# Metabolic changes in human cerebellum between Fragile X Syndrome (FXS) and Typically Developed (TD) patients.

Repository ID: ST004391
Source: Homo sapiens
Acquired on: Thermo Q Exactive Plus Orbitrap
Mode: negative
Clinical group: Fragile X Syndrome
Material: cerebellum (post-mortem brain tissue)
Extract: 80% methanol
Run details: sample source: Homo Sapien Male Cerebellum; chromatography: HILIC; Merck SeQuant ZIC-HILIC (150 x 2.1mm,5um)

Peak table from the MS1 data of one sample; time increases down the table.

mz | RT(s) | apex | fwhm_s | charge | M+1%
149.045 | 412 | 5.6e4 | 13 | - | -
192.911 | 412 | 4.8e4 | 117 | - | -
218.022 | 412 | 3.7e4 | 12 | - | -
297.977 | 412 | 3.0e4 | 12 | - | -
214.056 | 412 | 2.2e4 | 10 | - | -
177.040 | 412 | 2.0e4 | 12 | - | -
279.992 | 412 | 1.9e4 | 8 | - | -
250.986 | 412 | 1.6e5 | 10 | - | -
297.987 | 412 | 2.4e4 | 13 | - | -
118.926 | 413 | 1.4e5 | 26 | - | -
259.130 | 413 | 9.7e4 | 15 | 1 | 14
242.873 | 413 | 7.7e4 | 111 | - | -
122.032 | 413 | 2.4e4 | 50 | - | -
251.986 | 413 | 2.3e4 | 9 | - | -
195.905 | 415 | 1.4e5 | 117 | - | -
204.913 | 415 | 4.2e4 | 101 | - | -
116.931 | 415 | 3.3e4 | 15 | - | -
213.149 | 415 | 2.5e4 | 67 | - | -
85.998 | 415 | 2.1e4 | 6 | - | -
172.141 | 415 | 2.1e4 | 10 | - | -
175.072 | 416 | 8.2e4 | 26 | - | -
283.069 | 416 | 6.0e4 | 11 | - | -
216.098 | 416 | 5.8e4 | 15 | - | -
91.029 | 418 | 4.4e4 | 6 | - | -
144.974 | 418 | 3.9e4 | 202 | - | -
137.891 | 418 | 2.5e4 | 23 | - | -
143.915 | 419 | 1.5e5 | 7 | - | -
92.928 | 419 | 1.4e5 | 67 | - | -
190.848 | 419 | 2.5e4 | 19 | - | -
294.831 | 419 | 2.3e4 | 13 | - | -
135.029 | 421 | 1.4e5 | 4 | - | -
194.876 | 421 | 2.3e4 | 20 | - | -
213.143 | 421 | 2.2e4 | 23 | - | -
172.105 | 421 | 2.2e4 | 18 | - | -
115.050 | 421 | 2.1e4 | 7 | - | -
125.034 | 421 | 2.0e4 | 7 | - | -
107.035 | 422 | 1.9e5 | 16 | - | -
109.039 | 422 | 1.9e5 | 10 | - | -
83.024 | 422 | 1.4e5 | 9 | - | -
148.051 | 422 | 7.1e4 | 13 | - | -
91.029 | 422 | 6.2e4 | 6 | - | -
163.061 | 422 | 6.1e4 | 16 | - | -
120.056 | 422 | 5.1e4 | 18 | - | -
136.050 | 422 | 5.1e4 | 13 | - | -
92.024 | 422 | 5.0e4 | 13 | - | -
134.035 | 422 | 4.2e4 | 16 | - | -
162.066 | 422 | 4.1e4 | 7 | - | -
150.066 | 422 | 4.1e4 | 18 | - | -
122.035 | 422 | 3.9e4 | 9 | - | -
121.051 | 422 | 3.7e4 | 13 | - | -
105.045 | 422 | 3.3e4 | 10 | - | -
116.931 | 422 | 3.1e4 | 10 | - | -
147.067 | 422 | 3.1e4 | 13 | - | -
97.039 | 422 | 2.9e4 | 29 | - | -
189.077 | 422 | 2.5e4 | 19 | - | -
138.066 | 422 | 2.5e4 | 12 | - | -
124.050 | 422 | 2.4e4 | 18 | - | -
177.077 | 422 | 2.3e4 | 13 | - | -
338.019 | 422 | 2.2e4 | 9 | - | -
138.019 | 422 | 2.0e4 | 25 | - | -
152.046 | 422 | 1.9e4 | 9 | - | -
84.008 | 424 | 1.8e5 | 12 | - | -
283.078 | 424 | 1.0e5 | 13 | 1 | 13
131.035 | 424 | 4.4e4 | 6 | - | -
130.040 | 424 | 4.2e4 | 16 | - | -
240.887 | 424 | 3.0e4 | 32 | - | -
337.797 | 424 | 2.7e4 | 18 | - | -
216.869 | 424 | 2.7e4 | 37 | - | -
256.861 | 424 | 2.3e4 | 16 | - | -
129.055 | 425 | 1.3e5 | 213 | - | -
132.029 | 425 | 4.8e4 | 10 | - | -
166.956 | 425 | 2.6e4 | 31 | - | -
200.173 | 425 | 2.6e4 | 45 | - | -
164.954 | 427 | 2.4e4 | 45 | - | -
207.138 | 427 | 2.2e4 | 7 | - | -
184.061 | 427 | 2.0e4 | 29 | - | -
100.003 | 427 | 1.9e4 | 28 | - | -
84.008 | 428 | 1.9e5 | 7 | - | -
109.039 | 428 | 1.5e5 | 16 | - | -
91.029 | 428 | 5.2e4 | 7 | - | -
118.932 | 428 | 4.9e4 | 180 | - | -
116.958 | 428 | 4.6e4 | 180 | - | -
135.044 | 428 | 3.9e4 | 60 | - | -
118.040 | 428 | 2.8e4 | 13 | - | -
236.005 | 428 | 2.5e4 | 31 | - | -
272.019 | 428 | 2.1e4 | 13 | - | -
105.988 | 428 | 2.0e4 | 19 | - | -
115.050 | 428 | 2.0e4 | 18 | - | -
166.061 | 428 | 1.9e4 | 9 | - | -
220.007 | 429 | 7.5e4 | 10 | - | -
217.952 | 429 | 3.7e4 | 12 | - | -
107.024 | 429 | 2.2e4 | 6 | - | -
93.016 | 429 | 2.2e4 | 32 | - | -
136.996 | 429 | 2.0e4 | 29 | - | -
315.094 | 430 | 2.0e4 | 7 | - | -
383.115 | 431 | 9.4e4 | 12 | - | -
234.955 | 431 | 6.2e4 | 10 | - | -
222.098 | 431 | 5.4e4 | 9 | - | -
246.109 | 431 | 4.0e4 | 18 | - | -
182.864 | 431 | 2.6e4 | 38 | - | -
143.034 | 431 | 2.5e4 | 19 | - | -
172.954 | 431 | 2.5e4 | 10 | - | -
151.039 | 431 | 2.5e4 | 32 | - | -
118.926 | 432 | 1.5e5 | 10 | - | -
101.023 | 432 | 8.7e4 | 414 | - | -
205.082 | 432 | 5.0e4 | 25 | - | -
156.920 | 432 | 4.0e4 | 137 | - | -
116.923 | 432 | 3.4e4 | 12 | - | -
171.077 | 432 | 3.0e4 | 15 | - | -
287.052 | 432 | 2.5e4 | 9 | - | -
111.044 | 432 | 2.3e4 | 54 | - | -
202.890 | 432 | 2.2e4 | 37 | - | -
144.915 | 432 | 2.0e4 | 28 | - | -
278.981 | 434 | 1.5e5 | 14 | 1 | 16
179.055 | 434 | 4.1e4 | 19 | - | -
200.895 | 434 | 4.1e4 | 35 | - | -
272.173 | 434 | 3.9e4 | 11 | 1 | 8
109.941 | 434 | 2.5e4 | 42 | - | -
261.979 | 434 | 2.3e4 | 12 | - | -
242.052 | 434 | 1.6e5 | 13 | - | -
189.002 | 435 | 5.0e4 | 10 | - | -
182.031 | 435 | 4.4e4 | 10 | - | -
335.050 | 435 | 3.3e4 | 9 | 1 | 9
242.115 | 435 | 2.4e4 | 13 | - | -
172.141 | 435 | 2.1e4 | 29 | - | -
230.016 | 435 | 2.0e4 | 10 | - | -
153.016 | 435 | 1.9e4 | 9 | - | -
84.008 | 437 | 1.9e5 | 16 | - | -
166.012 | 437 | 8.4e4 | 12 | - | -
113.023 | 437 | 4.8e4 | 26 | - | -
267.947 | 437 | 2.2e4 | 9 | - | -
106.917 | 437 | 1.9e4 | 25 | - | -
152.071 | 437 | 1.9e4 | 35 | - | -
101.059 | 438 | 1.3e5 | 39 | - | -
102.055 | 438 | 6.3e4 | 26 | - | -
116.923 | 438 | 3.1e4 | 16 | - | -
211.001 | 438 | 3.0e4 | 9 | - | -
94.992 | 438 | 2.3e4 | 44 | - | -
241.094 | 438 | 1.9e4 | 15 | - | -
120.065 | 440 | 1.0e5 | 83 | - | -
228.932 | 440 | 3.0e4 | 4 | - | -
168.102 | 440 | 2.5e4 | 45 | - | -
190.848 | 440 | 2.1e4 | 15 | - | -
101.034 | 440 | 2.1e4 | 28 | - | -
183.102 | 440 | 2.1e4 | 9 | - | -
188.939 | 440 | 2.0e4 | 29 | - | -
110.023 | 440 | 2.0e4 | 16 | - | -
155.070 | 440 | 2.0e4 | 31 | - | -
118.926 | 441 | 1.3e5 | 25 | - | -
108.933 | 441 | 6.3e4 | 70 | - | -
122.966 | 441 | 3.9e4 | 105 | - | -
201.087 | 441 | 3.7e4 | 16 | - | -
130.040 | 441 | 2.5e4 | 6 | - | -
172.105 | 441 | 2.4e4 | 6 | - | -
182.854 | 441 | 2.3e4 | 38 | - | -
134.035 | 441 | 2.3e4 | 7 | - | -
82.953 | 441 | 2.2e4 | 42 | - | -
244.167 | 441 | 7.9e4 | 13 | - | -
135.894 | 443 | 1.8e5 | 6 | - | -
344.968 | 443 | 3.2e4 | 10 | 1 | 11
74.992 | 443 | 3.1e4 | 53 | - | -
246.047 | 443 | 3.0e4 | 18 | - | -
189.077 | 443 | 2.3e4 | 10 | - | -
417.083 | 443 | 1.9e4 | 47 | - | -
180.841 | 444 | 7.1e4 | 12 | - | -
178.843 | 446 | 8.4e4 | 12 | - | -
202.083 | 446 | 3.7e4 | 20 | - | -
142.916 | 446 | 3.4e4 | 7 | - | -
140.918 | 446 | 2.9e4 | 7 | - | -
150.001 | 446 | 2.1e4 | 6 | - | -
74.989 | 446 | 2.0e4 | 13 | - | -
78.917 | 447 | 7.8e4 | 10 | - | -
346.056 | 447 | 3.8e4 | 10 | - | -
91.021 | 448 | 1.8e5 | 15 | - | -
80.915 | 448 | 8.0e4 | 10 | - | -
134.888 | 448 | 6.9e4 | 12 | - | -
215.032 | 448 | 6.5e4 | 19 | - | -
260.998 | 448 | 4.5e4 | 7 | 1 | 4
134.886 | 448 | 3.0e4 | 7 | - | -
252.055 | 448 | 3.0e4 | 12 | - | -
217.030 | 448 | 2.3e4 | 12 | - | -
263.071 | 448 | 2.0e4 | 10 | - | -
664.118 | 450 | 6.3e4 | 13 | 1 | 32
192.856 | 450 | 3.3e4 | 13 | - | -
224.013 | 450 | 2.3e4 | 16 | - | -
299.008 | 450 | 2.3e4 | 10 | - | -
138.889 | 451 | 1.7e5 | 12 | - | -
174.839 | 451 | 1.5e5 | 9 | - | -
199.804 | 451 | 8.4e4 | 12 | - | -
270.797 | 451 | 7.9e4 | 10 | - | -
180.859 | 451 | 6.8e4 | 10 | - | -
156.865 | 451 | 6.1e4 | 9 | - | -
146.862 | 451 | 5.3e4 | 10 | - | -
177.859 | 451 | 5.0e4 | 7 | - | -
191.857 | 451 | 4.9e4 | 9 | - | -
151.873 | 451 | 4.5e4 | 7 | - | -
169.833 | 451 | 2.9e4 | 12 | - | -
257.819 | 451 | 2.5e4 | 10 | - | -
226.012 | 451 | 2.4e4 | 11 | - | -
341.891 | 451 | 2.4e4 | 6 | - | -
